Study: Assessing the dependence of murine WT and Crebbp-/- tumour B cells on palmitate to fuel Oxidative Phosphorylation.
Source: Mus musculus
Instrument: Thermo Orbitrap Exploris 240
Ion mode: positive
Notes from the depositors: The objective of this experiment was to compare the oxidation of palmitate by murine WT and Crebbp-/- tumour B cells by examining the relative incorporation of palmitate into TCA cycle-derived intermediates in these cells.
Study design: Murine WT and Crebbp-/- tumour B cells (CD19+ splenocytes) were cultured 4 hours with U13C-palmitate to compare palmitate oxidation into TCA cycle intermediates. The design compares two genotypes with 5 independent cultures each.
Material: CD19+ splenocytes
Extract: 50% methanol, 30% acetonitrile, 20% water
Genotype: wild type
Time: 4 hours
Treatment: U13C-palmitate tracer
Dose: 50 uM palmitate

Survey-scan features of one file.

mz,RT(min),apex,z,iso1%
214.091,16.27,1.7e6,-,-
112.087,16.32,1.2e6,-,-
100.076,16.36,6.5e6,-,-
234.077,16.42,4.2e6,-,-
194.118,16.42,1.1e6,-,-
100.076,16.49,6.4e6,-,-
234.077,16.54,4.1e6,-,-
214.091,16.55,1.8e6,1,9
112.087,16.59,1.1e6,-,-
100.076,16.60,6.5e6,1,6
234.077,16.62,4.2e6,-,-
194.118,16.62,1.1e6,-,-
100.076,16.69,6.7e6,1,6
214.091,16.69,1.8e6,-,-
100.076,16.75,6.4e6,-,-
104.071,16.78,1.6e6,-,-
100.076,16.90,6.6e6,1,6
112.087,16.90,1.1e6,-,-
214.091,16.92,2.0e6,-,-
194.118,16.92,1.1e6,-,-
234.077,16.93,4.3e6,-,-
194.085,16.93,1.1e6,-,-
234.077,16.98,4.2e6,-,-
212.095,17.00,4.4e7,-,-
214.091,17.00,2.0e6,-,-
194.085,17.00,1.2e6,-,-
214.091,17.15,2.4e6,-,-
194.085,17.15,1.2e6,-,-
112.087,17.15,1.2e6,-,-
194.118,17.15,1.1e6,-,-
100.076,17.16,6.8e6,-,-
100.076,17.25,6.8e6,-,-
194.085,17.30,1.2e6,1,10
112.087,17.30,1.2e6,-,-
234.077,17.43,4.2e6,-,-
194.118,17.43,1.1e6,-,-
214.091,17.44,2.3e6,-,-
234.077,17.49,4.2e6,-,-
194.085,17.49,1.3e6,-,-
171.113,17.61,2.3e6,-,-
112.087,17.61,1.1e6,-,-
234.077,17.62,4.2e6,-,-
214.091,17.62,2.4e6,-,-
100.076,17.66,6.8e6,1,6
212.095,17.69,5.3e7,-,-
194.085,17.69,1.4e6,-,-
100.076,17.72,7.0e6,1,5
234.077,17.72,4.1e6,-,-
100.076,18.07,6.9e6,-,-
202.078,18.14,1.5e6,-,-
213.098,18.15,4.2e6,-,-
100.076,18.17,7.0e6,-,-
212.095,18.22,5.4e7,-,-
214.091,18.22,2.5e6,-,-
214.091,18.35,2.6e6,-,-
194.085,18.37,1.3e6,-,-
212.095,18.48,5.2e7,-,-
194.085,18.56,1.1e6,-,-
100.076,18.58,6.8e6,-,-
100.076,18.65,6.7e6,-,-
234.077,18.65,2.9e6,-,-
100.076,18.68,6.9e6,-,-
100.076,18.80,6.5e6,-,-
100.076,18.85,7.0e6,1,6
100.076,18.95,6.8e6,-,-
214.091,19.08,2.1e6,-,-
194.085,19.09,1.1e6,-,-
234.077,19.17,4.8e6,1,9
228.196,19.22,3.7e6,1,14
276.196,19.22,3.1e6,1,19
383.218,19.22,1.5e6,1,20
405.200,19.22,1.2e6,-,-
338.342,19.24,1.3e6,1,25
112.087,19.28,1.5e6,-,-
161.107,19.30,2.0e6,-,-
175.123,19.30,1.2e6,-,-
100.076,19.35,5.7e6,-,-
100.076,19.61,5.6e6,-,-
202.078,19.69,1.2e6,-,-
112.087,19.81,1.1e6,-,-
100.076,19.88,6.0e6,-,-
202.078,19.94,1.3e6,-,-
100.076,20.02,5.8e6,-,-
161.107,20.04,2.9e6,-,-
100.076,20.08,5.5e6,-,-
103.087,20.12,1.4e6,-,-
112.087,20.12,1.1e6,-,-
100.076,20.13,6.2e6,-,-
100.076,20.16,6.0e6,-,-
100.076,20.21,5.9e6,-,-
85.076,20.27,2.7e6,1,4
103.087,20.27,1.1e6,-,-
202.078,20.37,1.3e6,-,-
175.123,20.42,1.6e6,-,-
147.092,20.42,1.3e6,-,-
85.076,20.48,1.3e6,-,-
161.107,20.50,3.3e6,-,-
234.077,20.51,1.1e6,-,-
100.076,20.53,6.4e6,-,-
161.107,20.59,3.2e6,-,-
85.076,20.61,1.3e6,-,-
100.076,20.62,6.5e6,-,-
100.076,20.76,6.2e6,-,-
85.076,20.83,1.4e6,1,5
175.123,20.84,1.7e6,-,-
100.076,20.86,6.5e6,-,-
104.071,20.89,1.2e6,-,-
100.076,20.91,6.4e6,-,-
202.078,20.94,1.3e6,-,-
100.076,21.06,6.3e6,-,-
234.077,21.11,1.3e6,-,-
100.076,21.16,6.3e6,-,-
100.076,21.21,6.3e6,-,-
234.077,21.21,1.4e6,-,-
315.301,21.22,1.3e6,1,20
85.076,21.24,1.1e6,-,-
202.078,21.33,1.3e6,-,-
234.077,21.36,1.6e6,-,-
100.076,21.38,6.1e6,-,-
98.071,21.38,1.6e6,-,-
103.087,21.38,1.4e6,-,-
100.076,21.44,5.8e6,-,-
85.076,21.46,1.1e6,-,-
85.076,21.54,1.8e6,-,-
100.076,21.55,6.1e6,-,-
161.107,21.55,2.8e6,-,-
234.077,21.55,1.6e6,-,-
202.078,21.57,1.3e6,-,-
98.071,21.57,1.1e6,-,-
112.087,21.60,1.0e6,-,-
103.087,21.62,1.1e6,-,-
161.107,21.70,2.8e6,-,-
112.087,21.77,1.2e6,-,-
100.076,21.79,6.0e6,-,-
234.077,21.90,1.9e6,-,-
104.071,21.90,1.7e6,-,-
234.077,21.96,1.9e6,-,-
202.078,21.96,1.3e6,-,-
234.077,22.06,2.0e6,-,-
100.076,22.09,6.0e6,-,-
161.107,22.11,2.7e6,-,-
234.077,22.15,2.1e6,-,-
104.071,22.15,1.7e6,-,-
171.113,22.17,3.3e6,-,-
202.078,22.17,1.3e6,-,-
112.087,22.22,1.1e6,-,-
104.071,22.27,1.7e6,-,-
161.107,22.30,2.6e6,-,-
234.077,22.34,2.1e6,-,-
104.071,22.34,1.7e6,-,-
175.123,22.45,1.4e6,-,-
202.078,22.50,1.3e6,-,-
100.076,22.52,5.7e6,-,-
85.076,22.52,1.3e6,-,-
98.071,22.52,1.0e6,-,-
104.071,22.53,1.9e6,-,-
112.087,22.63,1.2e6,-,-
202.078,22.72,1.4e6,-,-
85.076,22.85,1.2e6,-,-
